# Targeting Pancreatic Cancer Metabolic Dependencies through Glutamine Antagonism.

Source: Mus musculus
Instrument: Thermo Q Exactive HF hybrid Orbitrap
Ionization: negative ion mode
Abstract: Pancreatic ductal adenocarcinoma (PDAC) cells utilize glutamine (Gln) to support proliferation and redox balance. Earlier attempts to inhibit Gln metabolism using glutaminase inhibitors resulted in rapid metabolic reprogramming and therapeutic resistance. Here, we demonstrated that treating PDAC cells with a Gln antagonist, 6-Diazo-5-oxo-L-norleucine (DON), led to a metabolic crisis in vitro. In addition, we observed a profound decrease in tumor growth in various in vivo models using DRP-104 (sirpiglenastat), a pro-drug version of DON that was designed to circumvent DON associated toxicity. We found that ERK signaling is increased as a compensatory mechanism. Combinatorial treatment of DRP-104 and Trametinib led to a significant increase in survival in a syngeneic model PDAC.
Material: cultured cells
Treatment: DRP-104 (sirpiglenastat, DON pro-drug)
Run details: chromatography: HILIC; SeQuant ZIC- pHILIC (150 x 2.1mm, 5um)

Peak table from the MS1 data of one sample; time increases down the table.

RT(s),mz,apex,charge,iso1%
199,157.0858,5.0e4,-,-
199,281.1750,4.8e4,-,-
199,121.8331,4.5e4,-,-
199,202.1074,4.1e4,-,-
199,337.9047,3.2e4,-,-
199,217.1071,2.9e4,-,-
199,187.0966,2.7e4,-,-
199,215.0915,2.6e4,-,-
200,311.1854,1.4e5,1,15
200,400.0919,2.7e4,-,-
202,69.0048,8.2e4,-,-
202,121.8786,3.0e4,-,-
203,121.8324,3.9e4,-,-
204,93.0331,5.5e4,-,-
204,93.0175,3.6e4,-,-
204,320.8651,3.4e4,-,-
206,231.9308,1.1e5,-,-
206,213.9629,7.4e4,-,-
206,318.8676,6.8e4,-,-
206,277.1219,6.1e4,-,-
206,255.3073,4.2e4,-,-
206,77.9743,3.4e4,-,-
206,140.0702,3.0e4,-,-
208,107.0349,1.5e5,-,-
209,77.9980,4.0e4,-,-
211,167.0565,6.6e4,-,-
212,134.8643,8.8e4,-,-
212,77.9746,3.7e4,-,-
212,93.0175,3.4e4,-,-
213,121.8762,4.8e4,-,-
213,140.0704,3.4e4,-,-
214,131.0701,1.3e5,-,-
214,107.0349,8.2e4,-,-
216,150.0005,9.1e4,-,-
216,91.0369,5.9e4,-,-
216,166.0926,5.4e4,-,-
216,94.9964,3.4e4,-,-
217,121.0280,5.3e4,-,-
217,127.8959,4.9e4,-,-
217,121.8288,3.2e4,-,-
217,121.8511,3.2e4,-,-
218,165.9372,9.4e4,-,-
218,148.9995,3.2e4,-,-
220,241.1183,3.6e4,-,-
221,160.0250,3.1e4,-,-
222,91.0364,8.1e4,-,-
222,166.0912,6.5e4,-,-
222,121.8308,6.3e4,-,-
222,77.9746,5.5e4,-,-
222,77.9966,5.2e4,-,-
222,94.9960,4.0e4,-,-
222,727.5453,3.3e4,-,-
224,93.0175,7.3e4,-,-
224,487.4140,4.8e4,-,-
224,92.0239,4.7e4,-,-
225,134.8639,1.2e5,-,-
225,121.8762,6.2e4,-,-
225,165.0404,5.9e4,-,-
225,77.9875,4.4e4,-,-
225,160.0252,4.3e4,-,-
225,77.9760,3.5e4,-,-
225,121.8775,3.5e4,-,-
225,205.8312,2.8e4,-,-
225,226.8000,2.7e4,-,-
225,121.8100,2.7e4,-,-
226,166.9409,1.0e5,-,-
226,77.9980,7.9e4,-,-
226,91.0048,7.7e4,-,-
226,165.4730,7.4e4,-,-
226,166.4850,7.3e4,-,-
226,726.5414,6.9e4,-,-
226,77.9635,4.1e4,-,-
228,166.9418,1.3e5,-,-
228,121.8530,1.1e5,-,-
228,92.0202,9.9e4,-,-
228,121.8309,9.8e4,-,-
228,77.9968,9.4e4,-,-
228,77.9748,8.8e4,-,-
228,700.5262,7.6e4,-,-
228,744.5520,5.7e4,1,51
228,78.0086,4.3e4,-,-
228,94.9622,4.3e4,-,-
228,255.1574,3.9e4,-,-
228,170.0192,3.6e4,-,-
228,164.9701,3.1e4,-,-
228,157.0495,3.0e4,-,-
229,121.8750,9.8e4,-,-
229,77.9974,8.7e4,-,-
229,91.0054,7.3e4,-,-
229,77.9858,6.3e4,-,-
229,487.4056,4.4e4,-,-
229,224.8025,3.7e4,-,-
229,121.8084,3.6e4,-,-
229,165.5143,3.5e4,-,-
229,166.4435,3.3e4,-,-
229,121.8969,3.3e4,-,-
229,203.8332,2.7e4,-,-
230,121.8520,1.0e5,-,-
230,169.9692,9.3e4,-,-
230,91.0369,6.1e4,-,-
230,78.0085,3.8e4,-,-
230,808.5965,3.5e4,1,47
230,223.7974,2.8e4,-,-
230,187.0602,2.6e4,-,-
232,121.8541,9.2e4,-,-
232,116.9270,8.0e4,-,-
232,77.9986,5.9e4,-,-
232,143.9144,4.4e4,-,-
232,728.5575,3.7e4,-,-
232,874.6142,3.2e4,-,-
232,77.9639,3.2e4,-,-
232,99.9243,3.1e4,-,-
232,700.4989,2.6e4,1,53
233,121.8316,7.9e4,-,-
233,77.9751,7.1e4,-,-
233,181.9727,6.6e4,-,-
233,77.9865,5.1e4,-,-
233,752.5580,4.4e4,-,-
233,143.1064,3.8e4,-,-
233,78.0093,2.9e4,-,-
233,648.6273,2.7e4,1,41
236,77.9978,5.2e4,-,-
236,794.5512,4.4e4,1,53
236,136.8615,4.2e4,-,-
236,209.0445,3.9e4,-,-
239,185.0809,4.2e4,-,-
240,157.1223,7.4e4,-,-
240,121.8546,3.8e4,-,-
245,101.0594,1.1e5,-,-
245,143.1064,3.3e4,-,-
245,121.8748,2.7e4,-,-
248,121.8296,2.6e4,-,-
249,128.0160,4.2e4,-,-
250,120.9952,4.3e4,-,-
250,131.0200,3.1e4,-,-
253,107.0350,1.2e5,-,-
253,190.0534,1.0e5,-,-
253,121.8744,2.7e4,-,-
256,94.9961,4.0e4,-,-
261,848.5982,1.0e5,-,-
261,121.8538,2.8e4,-,-
262,143.9144,8.5e4,-,-
264,126.9037,1.0e5,-,-
264,134.8932,5.1e4,-,-
264,99.9244,4.9e4,-,-
264,164.8992,3.6e4,-,-
264,255.3064,2.7e4,-,-
266,164.8986,3.8e4,-,-
267,162.9019,8.4e4,-,-
274,109.0394,5.6e4,-,-
274,132.0555,5.5e4,-,-
274,91.0286,4.0e4,-,-
274,121.0504,2.8e4,-,-
276,91.0367,4.4e4,-,-
276,165.0402,2.8e4,-,-
279,215.1028,7.9e4,-,-
279,166.0138,5.8e4,-,-
279,91.0048,4.4e4,-,-
279,94.9623,3.8e4,-,-
280,166.0909,4.9e4,-,-
284,107.0349,1.1e5,-,-
284,134.8640,9.2e4,-,-
284,134.0458,3.2e4,-,-
286,329.2870,3.4e4,-,-
289,166.0142,6.5e4,-,-
289,94.9627,4.2e4,-,-
289,91.0052,4.1e4,-,-
291,91.0371,2.7e4,-,-
292,166.0164,4.1e4,-,-
292,94.9964,3.8e4,-,-
293,112.9842,8.1e4,-,-
295,176.0377,1.5e5,-,-
296,166.0923,6.5e4,-,-
296,94.9960,4.3e4,-,-
296,93.0175,3.1e4,-,-
304,166.0142,6.8e4,-,-
304,91.0050,4.2e4,-,-
307,94.9964,4.1e4,-,-
307,91.0368,4.1e4,-,-
310,170.0197,3.0e4,-,-
314,168.0656,1.5e5,1,6
315,137.0343,3.7e4,-,-
316,87.0439,5.4e4,-,-
316,233.0592,4.3e4,-,-
318,191.0817,7.1e4,1,10
319,166.0154,6.6e4,-,-
319,107.0350,3.3e4,-,-
319,93.0175,3.1e4,-,-
320,85.0283,1.6e5,-,-
323,166.0916,6.9e4,-,-
323,139.0057,6.8e4,-,-
323,172.9569,5.8e4,-,-
323,91.0364,4.1e4,-,-
327,166.0927,6.5e4,-,-
327,94.9964,4.2e4,-,-
329,157.1225,3.9e4,-,-
330,166.0141,7.3e4,-,-
330,94.9625,4.6e4,-,-
334,201.0872,1.4e5,-,-
334,110.9973,5.6e4,-,-
334,127.9824,3.5e4,-,-
334,217.1073,2.8e4,-,-
339,91.0370,2.9e4,-,-
341,192.0328,1.0e5,-,-
341,196.0398,9.1e4,-,-
341,172.9571,7.9e4,-,-
341,154.9461,3.7e4,-,-
343,166.0915,7.1e4,-,-
345,187.1079,5.3e4,-,-
346,468.1972,3.0e4,1,22
347,91.0054,3.9e4,-,-
349,115.0387,7.0e4,-,-
350,166.0914,7.2e4,-,-
354,94.9959,4.7e4,-,-
355,217.1185,9.7e4,-,-
360,169.0972,1.5e5,-,-
361,136.8614,3.4e4,-,-
361,104.0161,3.3e4,-,-
361,258.1449,2.6e4,-,-
363,134.8640,1.7e5,-,-
363,166.0153,7.9e4,-,-
363,94.9629,5.4e4,-,-
363,127.9832,4.2e4,-,-
364,136.0182,6.2e4,-,-
364,218.0458,4.6e4,-,-
366,167.0566,1.3e5,-,-
367,132.0111,8.3e4,-,-
368,265.8871,2.8e4,-,-
369,166.0918,8.3e4,-,-
371,218.1607,6.4e4,1,10
375,218.0435,6.3e4,-,-
377,107.0349,1.1e5,-,-
377,88.0391,9.9e4,-,-
378,73.0283,5.0e4,-,-
378,206.0457,2.8e4,-,-
380,110.9744,1.3e5,-,-
380,218.1623,4.5e4,-,-
380,91.0369,3.3e4,-,-
381,168.0492,1.0e5,-,-
381,172.9570,7.3e4,-,-
382,185.0810,3.4e4,-,-
382,203.8338,2.6e4,-,-
384,166.0929,6.4e4,-,-
384,128.0358,4.5e4,-,-
385,120.0178,4.4e4,-,-
386,121.8303,3.3e4,-,-
388,124.9995,2.7e4,-,-
389,107.9328,1.4e5,-,-
389,396.1146,8.0e4,1,18
389,462.1716,3.3e4,1,30
389,187.1077,3.0e4,-,-
391,130.0496,5.7e4,-,-
393,126.9037,9.6e4,-,-
393,111.0076,5.0e4,-,-
393,194.0242,3.1e4,-,-
393,77.9741,2.7e4,-,-
394,190.0711,1.2e5,1,7
394,834.6187,3.6e4,-,-
396,166.0174,4.2e4,-,-
397,77.9981,5.0e4,-,-
397,190.0168,3.4e4,-,-
397,425.1186,3.3e4,-,-
397,165.0742,3.2e4,-,-
397,121.8335,3.1e4,-,-
397,431.1763,2.8e4,-,-
399,181.0495,9.0e4,1,11
399,112.0156,5.0e4,-,-
399,82.0286,3.0e4,-,-
400,205.8313,4.6e4,-,-
400,121.8515,4.6e4,-,-
400,121.8302,4.6e4,-,-
400,157.1226,3.6e4,-,-
402,454.1481,1.6e5,-,-
402,494.1193,1.0e5,-,-
402,129.0121,6.0e4,-,-
402,203.8334,4.8e4,-,-
402,121.8768,4.7e4,-,-
402,373.0819,4.7e4,-,-
402,82.9664,4.1e4,-,-
402,227.0914,3.8e4,-,-
402,383.0753,3.3e4,-,-
402,136.9899,2.9e4,-,-
402,190.0172,2.7e4,-,-
402,121.8606,2.6e4,-,-
402,509.2155,2.6e4,-,-
403,509.1115,5.5e4,1,29
403,77.9967,4.6e4,-,-
403,140.0338,3.9e4,-,-
403,157.0494,3.7e4,-,-
403,77.9860,2.9e4,-,-
403,173.0446,2.6e4,-,-
405,152.0339,6.8e4,-,-
405,94.9629,5.9e4,-,-
405,112.0156,4.7e4,-,-
405,91.0054,3.9e4,-,-
405,77.9750,3.7e4,-,-
405,82.9668,3.0e4,-,-
405,180.0326,2.8e4,-,-
407,243.1318,1.6e5,-,-
407,127.9830,9.2e4,-,-
407,121.8321,5.8e4,-,-
407,413.1662,4.6e4,-,-
407,91.0050,4.2e4,-,-
407,244.0589,4.1e4,-,-
407,91.0369,3.6e4,-,-
407,310.1286,3.0e4,-,-
407,455.1513,2.7e4,-,-
408,178.0169,7.2e4,-,-
408,174.0571,7.0e4,-,-
408,121.8550,6.9e4,-,-
408,417.1625,4.9e4,-,-
408,77.9989,4.4e4,-,-
408,77.9763,4.1e4,-,-
408,78.0096,2.7e4,-,-
410,116.9271,1.8e5,-,-
410,121.8754,5.8e4,-,-
410,121.8308,4.8e4,-,-
410,414.0885,4.1e4,-,-
410,77.9972,4.1e4,-,-
410,487.4081,3.7e4,-,-
410,152.0345,3.0e4,-,-
411,173.0946,1.5e5,-,-
411,121.8533,6.5e4,-,-
411,77.9746,4.9e4,-,-
411,481.1921,2.9e4,-,-
412,147.0438,9.0e4,-,-
414,135.0020,9.2e4,-,-
414,164.1096,8.9e4,-,-
414,156.0744,5.6e4,-,-
414,121.8733,4.4e4,-,-
414,77.9733,4.0e4,-,-
415,135.0588,1.3e5,-,-
415,164.0335,8.5e4,-,-
415,166.0926,8.1e4,-,-
415,165.9782,7.8e4,-,-
415,91.0368,4.0e4,-,-
416,121.8519,4.7e4,-,-
418,127.9824,1.0e5,-,-
418,166.0142,7.8e4,-,-
418,106.0396,5.5e4,-,-
418,121.8765,2.7e4,-,-
418,121.8556,2.6e4,-,-
420,92.0241,1.8e5,-,-
420,110.9973,1.2e5,-,-
420,166.0152,8.2e4,-,-
420,136.0268,3.2e4,-,-
421,199.0366,7.5e4,-,-
421,346.1179,6.4e4,-,-
421,77.9735,3.3e4,-,-
421,324.0736,2.9e4,-,-
423,160.0604,1.9e5,-,-
423,293.0506,5.4e4,-,-
423,121.8516,3.3e4,-,-
423,203.1027,3.0e4,-,-
424,154.9459,3.3e4,-,-
425,94.9624,7.1e4,-,-
425,106.0396,4.7e4,-,-
426,121.8296,3.7e4,-,-
426,77.9740,3.3e4,-,-
426,121.8526,3.2e4,-,-
428,94.9958,7.5e4,-,-
430,135.0022,5.8e4,-,-
430,87.0075,4.6e4,-,-
431,127.9832,9.1e4,-,-
431,121.8498,4.1e4,-,-
431,189.0563,3.9e4,-,-
431,121.8271,3.3e4,-,-
431,157.1227,2.9e4,-,-
433,146.0446,4.0e4,-,-
433,77.9727,3.8e4,-,-
433,77.9955,3.2e4,-,-
435,165.9782,4.8e4,-,-
435,121.8715,3.7e4,-,-
435,187.0407,3.0e4,-,-
435,77.9716,2.8e4,-,-
435,244.1292,2.7e4,-,-
437,130.1126,1.3e5,-,-
437,130.0583,5.9e4,1,14
437,137.1319,5.7e4,-,-
437,77.9720,3.6e4,-,-
437,77.9943,3.6e4,-,-
437,270.9744,3.4e4,-,-
437,121.8261,3.0e4,-,-
437,77.9683,2.7e4,-,-
438,196.8661,8.0e4,-,-
438,91.0271,3.9e4,-,-
439,172.0603,6.2e4,-,-
439,205.8313,5.9e4,-,-
439,203.8333,5.0e4,-,-
439,121.8274,4.0e4,-,-
439,77.9954,3.8e4,-,-
439,121.8507,3.5e4,-,-
439,77.9691,2.7e4,-,-
439,77.9839,2.7e4,-,-
440,241.1070,5.1e4,-,-
440,136.8613,3.1e4,-,-
442,128.0353,8.8e4,-,-
443,94.9961,9.2e4,-,-
443,91.0364,4.4e4,-,-
443,121.8723,3.8e4,-,-
